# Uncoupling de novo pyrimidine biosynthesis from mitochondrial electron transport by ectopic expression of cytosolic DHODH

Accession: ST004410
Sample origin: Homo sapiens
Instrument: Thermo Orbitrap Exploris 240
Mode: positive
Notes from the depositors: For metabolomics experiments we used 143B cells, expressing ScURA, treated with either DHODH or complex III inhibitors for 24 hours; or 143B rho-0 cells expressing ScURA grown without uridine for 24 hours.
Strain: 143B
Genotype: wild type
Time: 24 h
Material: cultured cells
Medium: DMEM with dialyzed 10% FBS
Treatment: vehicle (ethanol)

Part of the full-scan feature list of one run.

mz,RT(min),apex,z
65.870,14.29,2.8e5,-
68.312,14.29,2.0e5,-
186.912,14.29,1.6e5,-
128.950,14.31,9.5e5,-
234.910,14.31,9.0e5,-
261.131,14.31,3.2e5,-
226.905,14.31,2.3e5,-
865.788,14.31,1.8e5,-
240.144,14.31,1.3e5,-
128.962,14.31,1.3e5,-
282.910,14.31,1.2e5,-
111.712,14.31,1.0e5,-
79.725,14.31,9.1e4,-
292.877,14.33,5.3e5,-
332.869,14.33,3.0e5,-
70.317,14.33,2.9e5,-
128.949,14.34,3.9e5,-
77.644,14.34,1.9e5,-
210.943,14.34,1.9e5,-
509.349,14.34,1.7e5,-
438.833,14.34,1.7e5,-
84.964,14.34,1.4e5,-
212.033,14.36,4.6e5,-
75.201,14.36,3.0e5,-
398.841,14.36,2.4e5,-
215.089,14.36,1.8e5,-
644.793,14.36,1.4e5,-
274.902,14.37,1.2e6,-
340.868,14.37,5.3e5,-
668.296,14.37,3.5e5,-
122.058,14.37,2.2e5,-
614.828,14.37,2.1e5,-
95.219,14.37,2.0e5,-
696.851,14.37,1.8e5,-
722.780,14.37,1.8e5,-
584.313,14.37,1.5e5,-
772.787,14.37,1.5e5,-
404.887,14.39,8.8e5,-
85.221,14.39,3.2e5,-
710.286,14.39,2.1e5,-
294.874,14.39,2.0e5,-
111.712,14.39,1.9e5,-
562.831,14.39,1.7e5,-
784.779,14.39,1.7e5,-
155.154,14.39,1.5e5,-
358.919,14.40,7.3e5,-
686.833,14.40,6.8e5,-
741.787,14.40,2.7e5,-
318.888,14.40,1.7e5,-
298.923,14.40,1.7e5,-
128.944,14.40,1.7e5,-
432.864,14.40,1.6e5,-
274.973,14.40,1.5e5,-
520.840,14.40,1.4e5,-
717.332,14.42,7.8e5,-
106.972,14.42,7.7e5,-
719.305,14.42,6.9e5,-
593.331,14.42,6.0e5,-
442.901,14.42,5.8e5,-
802.815,14.42,3.7e5,-
571.349,14.42,3.7e5,-
660.780,14.42,3.6e5,-
234.930,14.42,3.6e5,-
779.835,14.42,3.5e5,-
128.973,14.42,2.0e5,-
316.907,14.42,2.0e5,-
274.919,14.43,1.0e6,-
855.768,14.43,9.1e5,-
549.869,14.43,8.8e5,-
554.815,14.43,7.1e5,-
728.824,14.43,7.0e5,-
274.936,14.43,6.2e5,-
510.851,14.43,5.0e5,-
168.951,14.43,4.9e5,-
82.090,14.43,3.2e5,-
832.315,14.43,3.0e5,-
805.761,14.43,2.9e5,-
128.962,14.43,2.4e5,-
626.305,14.43,2.3e5,-
548.852,14.43,2.1e5,-
401.899,14.43,1.9e5,-
121.710,14.43,1.3e5,-
812.305,14.45,1.2e6,-
572.852,14.45,9.1e5,-
488.869,14.45,7.7e5,-
866.732,14.45,5.0e5,-
217.105,14.45,4.9e5,-
675.842,14.45,4.4e5,-
750.806,14.45,4.2e5,-
834.288,14.45,4.0e5,-
297.922,14.45,3.4e5,-
187.126,14.45,2.0e5,-
77.205,14.45,1.4e5,-
875.777,14.46,1.2e6,-
572.807,14.46,8.0e5,-
70.317,14.46,5.2e5,-
442.875,14.46,4.7e5,-
848.722,14.46,4.2e5,-
562.331,14.46,4.0e5,-
803.788,14.46,3.8e5,-
730.296,14.46,3.8e5,2
876.278,14.46,3.8e5,-
772.287,14.46,3.8e5,2
582.841,14.46,3.6e5,-
77.643,14.46,3.2e5,-
540.850,14.46,3.1e5,-
454.846,14.46,3.1e5,-
785.238,14.46,3.0e5,-
142.967,14.46,2.7e5,-
296.924,14.46,2.0e5,-
780.833,14.46,1.7e5,-
93.645,14.46,1.5e5,-
357.261,14.46,1.4e5,-
100.721,14.46,1.2e5,-
138.203,14.46,1.1e5,-
61.424,14.48,1.2e6,-
686.332,14.48,1.1e6,-
793.767,14.48,1.0e6,-
739.815,14.48,1.0e6,1
815.749,14.48,9.5e5,-
659.779,14.48,9.5e5,-
572.820,14.48,9.2e5,-
466.843,14.48,9.1e5,-
854.296,14.48,9.1e5,-
862.813,14.48,8.0e5,-
885.297,14.48,7.9e5,2
644.341,14.48,7.6e5,-
761.797,14.48,7.3e5,-
663.848,14.48,6.7e5,-
65.870,14.48,6.6e5,-
68.728,14.48,6.4e5,-
226.926,14.48,6.0e5,-
528.888,14.48,5.3e5,-
504.850,14.48,4.9e5,-
615.313,14.48,4.6e5,-
68.312,14.48,4.2e5,-
613.841,14.48,4.2e5,-
253.932,14.48,3.7e5,-
65.867,14.48,3.4e5,-
765.242,14.48,3.3e5,2
887.270,14.48,3.2e5,-
822.743,14.48,3.1e5,-
743.762,14.48,2.7e5,-
94.866,14.48,1.6e5,-
507.863,14.48,1.5e5,-
633.851,14.50,1.0e6,-
750.305,14.50,7.6e5,-
773.758,14.50,6.2e5,-
624.331,14.50,6.1e5,-
678.786,14.50,5.6e5,-
292.921,14.50,4.9e5,-
79.648,14.50,4.3e5,-
360.897,14.50,3.1e5,-
897.759,14.50,3.0e5,-
890.700,14.50,2.9e5,-
399.889,14.50,2.8e5,-
245.100,14.50,2.5e5,-
80.869,14.50,2.1e5,-
447.349,14.50,2.1e5,-
677.815,14.51,1.1e6,1
759.323,14.51,1.0e6,-
274.901,14.51,1.0e6,-
789.822,14.51,9.2e5,-
781.305,14.51,8.7e5,2
770.815,14.51,8.4e5,-
497.856,14.51,8.2e5,-
675.341,14.51,6.3e5,-
886.768,14.51,6.3e5,-
72.759,14.51,6.0e5,-
677.314,14.51,5.9e5,-
60.985,14.51,4.8e5,-
896.288,14.51,4.6e5,2
706.342,14.51,4.0e5,-
621.857,14.51,3.9e5,-
82.090,14.51,3.8e5,-
105.988,14.51,3.7e5,-
85.221,14.51,3.2e5,-
753.749,14.51,3.0e5,-
857.742,14.51,3.0e5,-
553.313,14.51,3.0e5,-
77.644,14.51,2.9e5,-
171.063,14.51,2.9e5,-
85.535,14.51,2.5e5,-
886.798,14.51,2.2e5,-
197.115,14.51,2.1e5,-
592.787,14.51,1.6e5,-
84.314,14.51,1.4e5,-
274.900,14.53,1.2e6,-
317.916,14.53,8.2e5,-
340.869,14.53,7.8e5,-
762.767,14.53,7.2e5,-
435.856,14.53,6.4e5,-
168.941,14.53,6.3e5,-
865.288,14.53,6.2e5,-
837.718,14.53,6.1e5,-
657.304,14.53,4.7e5,2
551.340,14.53,4.3e5,-
646.314,14.53,4.3e5,-
446.827,14.53,4.1e5,-
542.322,14.53,3.8e5,-
